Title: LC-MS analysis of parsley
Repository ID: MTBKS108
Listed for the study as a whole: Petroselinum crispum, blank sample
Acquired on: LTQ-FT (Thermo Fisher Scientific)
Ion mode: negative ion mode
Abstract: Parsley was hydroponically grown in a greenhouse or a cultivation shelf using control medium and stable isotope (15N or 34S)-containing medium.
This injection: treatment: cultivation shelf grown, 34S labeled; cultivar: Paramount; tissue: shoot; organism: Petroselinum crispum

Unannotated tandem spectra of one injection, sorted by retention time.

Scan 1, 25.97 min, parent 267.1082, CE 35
ms2 <- data.frame(mz = c(221.0684, 179.0358, 161.0655, 206.9084, 238.9530, 120.8392, 140.8987, 195.2182, 175.1227, 223.1255, 218.9084, 205.1416),
  intensity = c(100, 12, 8, 7, 3, 3, 2, 1, 1, 1, 1, 1))

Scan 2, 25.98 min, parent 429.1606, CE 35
ms2 <- data.frame(mz = c(383.1785, 339.3492),
  intensity = c(100, 3))

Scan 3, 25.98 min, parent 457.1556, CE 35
ms2 <- data.frame(mz = c(411.0598, 369.2883, 351.1688, 411.6857),
  intensity = c(100, 14, 10, 1))

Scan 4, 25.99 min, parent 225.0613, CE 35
ms2 <- data.frame(mz = c(179.0779, 136.9847, 207.1044, 122.9498, 138.8486, 192.1212, 180.9065, 165.0769, 182.0791, 163.0833, 153.1685, 197.1465, 175.1749, 204.9793, 118.9082, 163.9562, 113.0553, 195.0121, 86.9803),
  intensity = c(100, 52, 25, 24, 9, 8, 5, 5, 4, 4, 3, 3, 3, 2, 2, 2, 2, 1, 1))

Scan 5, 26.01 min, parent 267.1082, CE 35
ms2 <- data.frame(mz = c(221.0623, 179.1121, 207.0138, 223.1945, 148.9721, 193.2485, 161.1622, 134.9813, 159.0467, 143.0230, 182.8434),
  intensity = c(100, 14, 8, 6, 5, 4, 4, 2, 2, 1, 1))

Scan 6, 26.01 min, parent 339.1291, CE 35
ms2 <- data.frame(mz = c(207.0614, 161.0266, 101.0147, 293.2155, 112.9103, 235.0470),
  intensity = c(100, 8, 3, 3, 2, 2))

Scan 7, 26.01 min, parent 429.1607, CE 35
ms2 <- data.frame(mz = c(383.2471, 339.2532, 385.1971, 369.1503, 337.1299, 341.1280),
  intensity = c(100, 4, 2, 1, 1, 1))

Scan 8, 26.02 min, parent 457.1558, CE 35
ms2 <- data.frame(mz = c(411.0436, 369.1884, 351.1843),
  intensity = c(100, 16, 10))

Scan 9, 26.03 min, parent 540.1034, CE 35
ms2 <- data.frame(mz = c(470.2919, 522.1135, 504.2132, 452.2815, 375.1235, 341.1772, 411.2057, 486.1533, 254.1236, 383.1953, 323.1455, 426.3132, 197.0337, 439.2631, 460.2051, 395.1403, 465.2355, 442.1810, 272.0812, 252.1001, 324.1251, 393.0880, 359.1474, 408.3370, 288.1661, 403.2324, 435.1619, 468.2280, 406.2479, 344.2559, 342.1226, 233.0680, 357.2647, 290.1945, 434.2537, 424.1872),
  intensity = c(100, 88, 53, 43, 31, 30, 26, 21, 18, 13, 11, 8, 7, 7, 6, 5, 5, 4, 4, 4, 4, 4, 3, 3, 3, 3, 3, 3, 3, 3, 3, 2, 2, 2, 2, 2))

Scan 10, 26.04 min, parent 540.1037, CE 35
ms2 <- data.frame(mz = c(470.2468, 522.1128, 504.1984, 452.2013, 341.1505, 375.2208, 486.2153, 411.1160, 254.0960, 323.1472, 383.2141, 426.2428, 439.2458, 197.0663, 465.2189, 460.2501, 395.2170, 442.2452, 359.1661, 324.1655, 434.2424, 272.1592, 421.0942, 424.3346, 478.2979, 179.0635, 435.2010, 288.1105, 408.2494, 468.2928, 308.2040, 417.4147, 403.2560, 342.2246, 393.2053, 290.0847),
  intensity = c(100, 96, 63, 51, 41, 38, 36, 33, 22, 18, 17, 11, 9, 8, 8, 7, 7, 6, 5, 5, 5, 4, 4, 4, 4, 4, 4, 4, 4, 3, 3, 3, 3, 3, 3, 3))

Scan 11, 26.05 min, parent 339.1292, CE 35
ms2 <- data.frame(mz = c(207.0486, 160.9611, 293.0142, 235.1046, 113.0745, 158.9796),
  intensity = c(100, 8, 4, 4, 1, 1))

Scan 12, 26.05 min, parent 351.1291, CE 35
ms2 <- data.frame(mz = c(127.0177, 170.9468, 188.0760, 189.0767, 333.1424, 306.9659, 184.1784, 305.1990, 230.1034, 128.9960, 178.9281, 142.0438, 271.0397, 258.9047, 172.1257, 160.9750, 263.0728, 283.1507, 185.0415, 231.1205, 212.2025, 125.0576, 101.0037, 279.2027),
  intensity = c(100, 84, 59, 50, 18, 9, 8, 7, 7, 4, 4, 4, 3, 3, 2, 2, 2, 2, 2, 2, 2, 1, 1, 1))

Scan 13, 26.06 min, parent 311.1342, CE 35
ms2 <- data.frame(mz = c(217.1824, 146.0926, 265.1401, 245.1324, 243.1541, 267.1570, 145.0031, 275.1122, 239.0654, 115.0114, 293.1519, 180.8255, 223.1212, 113.0001, 182.9301, 160.9332, 220.8891, 208.9241, 268.0511, 205.1643, 218.9935, 261.2047, 143.1527, 245.8060, 229.0869, 149.0583),
  intensity = c(100, 74, 74, 41, 30, 10, 7, 7, 5, 4, 3, 3, 3, 2, 2, 2, 1, 1, 1, 1, 1, 1, 1, 1, 1, 1))

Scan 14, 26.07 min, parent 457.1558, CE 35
ms2 <- data.frame(mz = c(411.0666, 369.2282, 351.1974, 439.2547),
  intensity = c(100, 11, 9, 1))

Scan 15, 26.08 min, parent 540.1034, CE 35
ms2 <- data.frame(mz = c(470.2224, 522.1690, 504.1801, 452.2151, 341.0981, 375.1324, 486.1939, 411.2435, 254.1053, 383.2790, 323.1681, 460.1965, 426.3525, 395.2361, 272.1002, 439.2083, 178.9958, 416.9507, 465.2288, 197.0235, 324.1573, 434.2594, 290.0813, 288.2326, 403.2089, 408.2058, 344.2685, 266.1986, 442.3011, 393.1542, 468.2547, 435.2985, 359.1194, 252.1164, 357.1789, 496.2526),
  intensity = c(100, 98, 64, 42, 39, 33, 25, 21, 18, 13, 11, 11, 8, 8, 7, 6, 6, 6, 6, 5, 5, 4, 4, 4, 4, 4, 4, 4, 4, 4, 3, 3, 3, 3, 3, 3))

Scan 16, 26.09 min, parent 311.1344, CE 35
ms2 <- data.frame(mz = c(217.1696, 146.0002, 245.2102, 265.1107, 243.1406, 145.0118, 267.0774, 239.1001, 275.1525, 181.1207, 115.0999, 293.0614, 113.0429, 266.0732, 203.0303, 146.9368),
  intensity = c(100, 70, 44, 41, 25, 8, 7, 5, 4, 4, 3, 2, 1, 1, 1, 1))

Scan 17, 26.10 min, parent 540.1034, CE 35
ms2 <- data.frame(mz = c(471.2390, 523.2567, 505.2928, 470.2180, 522.1238, 453.2112, 504.2245, 375.2518, 376.2178, 341.1401, 487.2739, 342.1898, 452.3312, 411.1646, 254.1770, 412.2252, 324.1688, 384.2092, 486.2459, 435.1319, 323.2537, 255.1687, 383.1887, 461.2560, 466.2879, 443.2690, 439.2014, 440.2297, 197.0560, 360.2245, 407.2747, 427.2808, 469.1850, 426.2233, 465.1767, 267.1687),
  intensity = c(100, 85, 58, 55, 44, 44, 31, 28, 28, 28, 25, 24, 21, 20, 19, 18, 15, 12, 10, 10, 10, 9, 8, 8, 7, 7, 6, 5, 5, 5, 5, 5, 5, 4, 4, 4))

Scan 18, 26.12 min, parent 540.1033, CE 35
ms2 <- data.frame(mz = c(470.2988, 522.2239, 504.3212, 452.2092, 375.2352, 411.2055, 341.2269, 486.1960, 254.1177, 323.1875, 383.2220, 426.2518, 465.1877, 439.1865, 324.0341, 460.3231, 435.2616, 196.9715, 272.1396, 290.1249, 442.2416, 434.2654, 478.1721, 179.1246, 453.1316, 403.2181, 468.2146, 424.2795, 395.2164, 344.1663, 359.1815, 252.1758, 421.3066, 233.1163, 382.2841, 288.1971),
  intensity = c(100, 97, 55, 42, 36, 30, 30, 29, 20, 15, 11, 10, 9, 9, 8, 8, 7, 6, 5, 5, 5, 5, 4, 4, 4, 4, 4, 4, 4, 3, 3, 3, 3, 3, 3, 3))

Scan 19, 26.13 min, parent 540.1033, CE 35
ms2 <- data.frame(mz = c(523.2463, 471.3658, 505.2165, 453.2964, 376.2540, 487.2583, 470.4676, 342.2374, 412.1250, 522.3049, 375.0974, 324.2773, 411.1259, 341.2202, 504.1238, 384.2205, 452.4382, 254.0770, 435.2010, 255.1533, 427.2854, 383.2134, 440.3183, 443.3143, 272.2672, 425.1609, 396.2418, 466.1633, 461.3265, 469.3925, 325.1041, 197.0605, 198.1591, 409.2932, 486.1212, 426.3475),
  intensity = c(100, 93, 66, 36, 28, 26, 26, 21, 20, 19, 15, 13, 13, 13, 10, 10, 10, 9, 9, 8, 8, 6, 6, 6, 6, 6, 6, 6, 5, 5, 4, 4, 4, 4, 4, 4))

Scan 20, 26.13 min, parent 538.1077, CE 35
ms2 <- data.frame(mz = c(520.1350, 470.2998, 502.2266, 452.2103, 409.2541, 504.2505, 375.2653, 341.2116, 373.1546, 383.2919, 426.3021, 254.0521, 323.0886, 484.2253, 486.0953, 272.1856, 463.2310, 437.1810, 197.1468, 322.0900, 435.0924, 391.2212, 458.2820, 179.0439, 400.9998, 365.1373, 344.2914, 476.2521, 460.2220, 306.0935, 288.1075, 357.1478, 395.3135, 433.9733, 290.2179, 403.2926),
  intensity = c(100, 97, 46, 35, 35, 24, 21, 19, 16, 14, 14, 14, 13, 11, 11, 10, 9, 8, 8, 7, 6, 5, 5, 5, 5, 5, 5, 4, 4, 4, 3, 3, 3, 3, 3, 3))

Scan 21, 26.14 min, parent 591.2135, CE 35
ms2 <- data.frame(mz = c(295.1294, 507.2021, 560.2437, 375.9901, 545.5381, 573.3007, 574.2497, 549.2786, 293.0562, 572.3627, 495.3705, 461.8473, 188.0566, 523.6351, 428.1441, 561.4127, 474.9218, 529.3187, 392.2741, 493.0652, 445.1715, 547.3640, 430.4482, 321.1029, 509.3038, 216.2703, 306.9930, 487.3155, 395.2727, 540.2962, 512.1920, 401.2517, 521.5157, 385.3124, 350.3075, 504.1486),
  intensity = c(100, 59, 52, 49, 43, 41, 39, 34, 31, 30, 28, 27, 21, 20, 19, 18, 18, 17, 17, 16, 15, 15, 12, 11, 11, 10, 10, 9, 9, 8, 7, 7, 7, 6, 6, 5))

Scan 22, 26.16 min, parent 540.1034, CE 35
ms2 <- data.frame(mz = c(471.2539, 523.1966, 505.2099, 453.1777, 487.2638, 412.1290, 470.3120, 376.2060, 342.2136, 522.1866, 341.1429, 324.1486, 504.2755, 375.1489, 384.2350, 254.2148, 411.1672, 255.0834, 323.1553, 495.2479, 452.1635, 383.2443, 435.0956, 197.0486, 409.2570, 427.3292, 466.1662, 461.2137, 443.1441, 479.1562, 440.2933, 438.7165, 422.1337, 272.1460, 394.1737, 179.1104),
  intensity = c(100, 91, 60, 39, 25, 24, 22, 22, 19, 18, 13, 12, 11, 11, 11, 10, 10, 10, 8, 7, 7, 6, 6, 5, 5, 5, 5, 5, 5, 4, 4, 4, 4, 4, 4, 4))

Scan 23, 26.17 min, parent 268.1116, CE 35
ms2 <- data.frame(mz = c(225.1564, 149.0332, 151.0498, 222.0723, 211.1393, 154.1069, 239.9581, 153.0927, 227.0603, 138.9988, 193.1848, 252.9772, 210.1978, 206.1881, 251.2786, 250.2003, 239.0381, 199.0447, 124.9358, 128.8457, 98.9174, 208.1422),
  intensity = c(100, 67, 65, 51, 21, 20, 15, 14, 14, 13, 12, 10, 10, 10, 8, 7, 7, 7, 5, 4, 3, 3))

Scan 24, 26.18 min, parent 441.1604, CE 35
ms2 <- data.frame(mz = c(395.2029, 423.2688),
  intensity = c(100, 1))

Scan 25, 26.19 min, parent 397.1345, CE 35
ms2 <- data.frame(mz = c(380.2937, 221.1164, 236.1214, 379.2445, 338.1527, 337.1568, 174.9633, 336.2344, 222.1141, 157.0140, 113.9771, 112.9802, 335.1450, 161.1151, 280.1048, 176.0321, 157.9696, 351.8417, 261.9613, 162.0218, 261.0149, 352.9242, 354.1157, 360.9382, 128.9603, 306.1993, 124.9288, 158.9236, 115.0034, 314.0415, 149.1160, 308.1275, 198.2140, 269.1241, 389.1691, 143.0949),
  intensity = c(100, 86, 82, 60, 51, 43, 41, 40, 30, 26, 23, 19, 18, 16, 15, 14, 11, 10, 9, 8, 7, 6, 5, 4, 3, 3, 3, 3, 2, 2, 2, 2, 2, 2, 2, 2))

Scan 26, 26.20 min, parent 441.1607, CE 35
ms2 <- data.frame(mz = c(395.2325),
  intensity = c(100))

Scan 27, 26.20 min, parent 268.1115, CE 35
ms2 <- data.frame(mz = c(224.9642, 150.9299, 201.1332, 152.0658, 154.0330, 222.1847, 149.1759, 130.9474, 193.8670, 221.1962, 126.0626, 181.1995, 251.1228, 210.1461, 208.2470, 226.8897),
  intensity = c(100, 32, 19, 15, 14, 13, 12, 9, 8, 7, 7, 6, 5, 3, 3, 2))

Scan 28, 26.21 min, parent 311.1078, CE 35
ms2 <- data.frame(mz = c(217.1048, 146.0063, 245.2416, 265.2136, 243.1806, 267.1761, 145.0291, 275.2145, 114.9944, 239.2056, 180.9996, 266.2821, 112.8999, 203.1971, 227.1133, 235.2162),
  intensity = c(100, 75, 61, 36, 23, 17, 6, 5, 4, 4, 3, 2, 2, 2, 1, 1))

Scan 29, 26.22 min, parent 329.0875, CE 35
ms2 <- data.frame(mz = c(160.9957, 123.0099, 285.2086, 112.9534, 100.9917, 158.9081, 164.9866, 282.9863, 207.0784, 167.0797, 96.9314, 142.9217, 311.0045, 108.0484, 120.9342, 314.2639, 152.9498),
  intensity = c(100, 35, 19, 11, 10, 6, 5, 5, 5, 4, 3, 2, 2, 2, 1, 1, 1))

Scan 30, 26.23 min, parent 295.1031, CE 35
ms2 <- data.frame(mz = c(118.9667, 112.9193, 143.0246, 100.9409, 88.9006, 179.0534, 249.0278, 160.9835, 130.9663, 133.0686, 148.9076, 124.9305, 115.0342, 171.2048, 98.8725, 162.9229, 277.1603, 251.2994, 123.0385, 106.8460, 229.0104, 246.8579, 86.9312),
  intensity = c(100, 74, 60, 57, 51, 32, 29, 21, 19, 18, 8, 5, 4, 3, 2, 2, 2, 1, 1, 1, 1, 1, 1))

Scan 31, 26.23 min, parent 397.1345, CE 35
ms2 <- data.frame(mz = c(380.2384, 221.0491, 236.0130, 379.1625, 175.0547, 337.1494, 222.1727, 338.1561, 336.2143, 112.9570, 156.9876, 160.9720, 335.2520, 176.0030, 279.2275, 280.1476, 114.0612, 128.9830, 361.2368, 162.0370, 191.9811, 142.9737, 362.1205, 158.0194, 160.0254, 261.1389, 140.9712, 138.8792, 159.0386, 204.1579, 354.1963, 317.2939, 114.9252, 308.2518, 137.0486, 292.1278),
  intensity = c(100, 88, 81, 81, 63, 61, 50, 50, 45, 36, 27, 26, 23, 20, 14, 10, 10, 10, 8, 7, 6, 6, 5, 5, 5, 4, 4, 4, 4, 3, 3, 3, 3, 2, 2, 2))

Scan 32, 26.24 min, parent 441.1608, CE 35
ms2 <- data.frame(mz = c(395.2733),
  intensity = c(100))

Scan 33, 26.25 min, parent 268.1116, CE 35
ms2 <- data.frame(mz = c(225.0396, 150.9588, 222.1335, 152.0956, 241.0630, 149.1730, 251.2313, 250.2385, 201.1435, 193.2227, 183.1600, 178.0468, 153.8439, 221.1583, 227.1552),
  intensity = c(100, 64, 32, 19, 16, 14, 12, 12, 9, 7, 5, 3, 3, 2, 2))

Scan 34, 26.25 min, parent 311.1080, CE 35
ms2 <- data.frame(mz = c(217.0903, 146.0609, 265.1351, 245.2462, 243.0858, 267.1075, 266.2709, 145.1226, 275.2052, 293.2349, 239.2515, 181.0293, 115.0379, 163.9574, 228.9828, 227.0034, 269.1308, 129.9759, 147.1034, 252.1450, 250.9317),
  intensity = c(100, 63, 55, 45, 22, 21, 8, 7, 7, 6, 5, 3, 3, 2, 2, 2, 1, 1, 1, 1, 1))

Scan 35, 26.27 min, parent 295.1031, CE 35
ms2 <- data.frame(mz = c(118.8988, 112.9971, 88.9647, 143.0191, 100.9498, 130.8922, 249.1347, 178.9664, 132.9516, 161.0192, 148.9790, 124.9620, 94.9788, 85.0654, 86.9841, 171.0556, 251.1021, 105.0104, 274.7989, 169.8879, 277.1582, 181.1861, 98.9186, 190.8796, 87.8661),
  intensity = c(100, 79, 62, 59, 58, 27, 23, 21, 20, 20, 15, 9, 5, 4, 4, 3, 2, 2, 2, 2, 2, 1, 1, 1, 1))

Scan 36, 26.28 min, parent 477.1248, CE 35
ms2 <- data.frame(mz = c(459.1075, 429.2757, 337.2263, 441.2584, 277.0683, 433.2185, 445.2316, 287.1078, 156.9500, 293.0887, 216.9688, 174.9517, 319.2854, 417.2425, 308.1896, 200.9816, 301.2168, 139.0380, 173.0481, 405.4044, 160.8734, 395.4426, 431.3370, 193.0746, 295.2054, 399.2823, 387.2350, 413.0917, 459.7134, 142.9930, 275.2666, 432.2622, 334.1425, 148.9503, 356.9584, 246.9438),
  intensity = c(100, 86, 49, 25, 16, 15, 14, 13, 13, 13, 13, 12, 10, 10, 9, 7, 7, 7, 7, 6, 6, 6, 5, 5, 4, 3, 3, 3, 3, 3, 3, 3, 3, 2, 2, 2))

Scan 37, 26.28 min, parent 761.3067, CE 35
ms2 <- data.frame(mz = c(397.2636, 743.4089, 562.7964, 451.0189, 729.3551, 483.1014, 712.5711, 698.7380, 661.2756, 508.9633, 495.5474, 632.3412, 731.6148, 465.1461, 686.7526, 717.0653, 493.4073, 543.2369, 680.1542, 453.3145, 746.8805),
  intensity = c(100, 56, 41, 26, 19, 17, 14, 14, 13, 11, 11, 10, 8, 7, 7, 7, 7, 6, 5, 5, 4))

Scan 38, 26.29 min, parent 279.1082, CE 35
ms2 <- data.frame(mz = c(118.8611, 100.9073, 112.9943, 143.0149, 130.9626, 261.1502, 117.0612, 148.8303, 178.8542, 160.9688, 98.8745, 235.0721, 233.1862, 124.9465, 205.1055, 122.8949, 250.9333, 114.9819, 84.8993, 243.0221, 94.9199, 217.1855, 195.0437, 133.1253, 191.0489, 215.0341, 144.8699, 248.8403, 141.0775, 247.2525, 97.0278, 264.0846, 237.0116),
  intensity = c(100, 87, 80, 51, 44, 43, 30, 24, 23, 13, 9, 8, 8, 8, 7, 5, 5, 4, 4, 3, 3, 3, 2, 2, 2, 2, 1, 1, 1, 1, 1, 1, 1))

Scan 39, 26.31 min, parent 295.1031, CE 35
ms2 <- data.frame(mz = c(118.9206, 112.9099, 100.9735, 143.0210, 130.9755, 178.9924, 161.0045, 133.0282, 249.1252, 148.8634, 86.8900, 115.0733, 95.0028, 125.0787, 84.9628, 230.9848, 251.1536),
  intensity = c(100, 85, 65, 48, 40, 30, 27, 27, 15, 15, 6, 4, 3, 3, 3, 2, 2))

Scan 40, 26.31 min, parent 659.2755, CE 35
ms2 <- data.frame(mz = c(295.0742, 559.2194, 641.9975, 455.2176, 613.0475, 379.1351, 363.8511, 640.6691, 261.1866, 439.1822, 575.3050, 449.3948, 451.1695, 597.1805, 524.9518, 350.1115, 423.1944, 301.7725, 263.1304, 399.3772, 496.9278, 389.8389, 212.0412),
  intensity = c(100, 14, 7, 7, 5, 5, 5, 4, 4, 4, 2, 2, 2, 2, 2, 2, 2, 2, 1, 1, 1, 1, 1))
